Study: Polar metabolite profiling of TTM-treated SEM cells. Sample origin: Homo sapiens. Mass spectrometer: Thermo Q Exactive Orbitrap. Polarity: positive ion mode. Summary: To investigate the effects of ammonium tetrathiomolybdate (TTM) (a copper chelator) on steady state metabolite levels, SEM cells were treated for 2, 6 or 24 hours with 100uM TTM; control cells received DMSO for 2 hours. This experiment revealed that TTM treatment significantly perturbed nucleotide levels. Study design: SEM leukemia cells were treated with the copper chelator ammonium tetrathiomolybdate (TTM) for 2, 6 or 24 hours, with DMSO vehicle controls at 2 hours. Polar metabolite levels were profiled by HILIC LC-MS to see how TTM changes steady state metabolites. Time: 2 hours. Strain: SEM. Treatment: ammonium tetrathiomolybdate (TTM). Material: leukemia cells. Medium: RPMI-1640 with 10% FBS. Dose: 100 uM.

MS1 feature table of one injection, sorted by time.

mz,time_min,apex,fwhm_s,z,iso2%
445.023,3.27,1.6e5,9,-,-
468.390,3.27,1.6e5,33,-,-
311.124,3.27,1.5e5,24,-,-
284.077,3.27,1.5e5,15,-,-
313.121,3.27,1.3e5,10,-,-
289.066,3.29,7.6e5,20,-,-
234.077,3.29,7.1e5,76,-,-
113.066,3.29,6.0e5,15,-,-
214.091,3.29,5.0e5,92,-,-
545.060,3.29,3.6e5,21,-,-
380.338,3.29,2.3e5,44,-,-
792.556,3.29,2.3e5,26,-,-
169.061,3.29,2.2e5,28,-,-
726.543,3.29,1.8e5,9,-,-
286.140,3.29,1.7e5,17,-,-
131.118,3.29,1.6e5,69,-,-
216.106,3.29,1.5e5,8,-,-
291.253,3.29,1.4e5,6,-,-
394.290,3.29,1.3e5,9,-,-
111.056,3.31,8.7e5,17,-,-
599.059,3.31,6.5e5,20,1,-
367.044,3.31,5.8e5,18,-,-
881.879,3.31,3.7e5,16,-,-
376.260,3.31,3.3e5,25,-,-
224.103,3.31,2.9e5,31,-,-
332.150,3.31,2.2e5,17,-,-
351.026,3.31,1.7e5,14,-,-
214.108,3.31,1.7e5,61,-,-
229.090,3.31,1.6e5,8,-,-
124.063,3.31,1.5e5,10,-,-
272.113,3.31,1.4e5,15,-,-
835.605,3.31,1.2e5,11,-,-
211.089,3.32,6.5e5,23,-,-
434.314,3.32,5.4e5,26,-,-
532.016,3.32,5.1e5,23,-,-
226.071,3.32,3.9e5,54,-,-
895.856,3.32,2.1e5,16,-,-
735.573,3.32,2.0e5,30,-,-
208.061,3.32,1.7e5,48,-,-
86.060,3.34,2.7e5,23,-,-
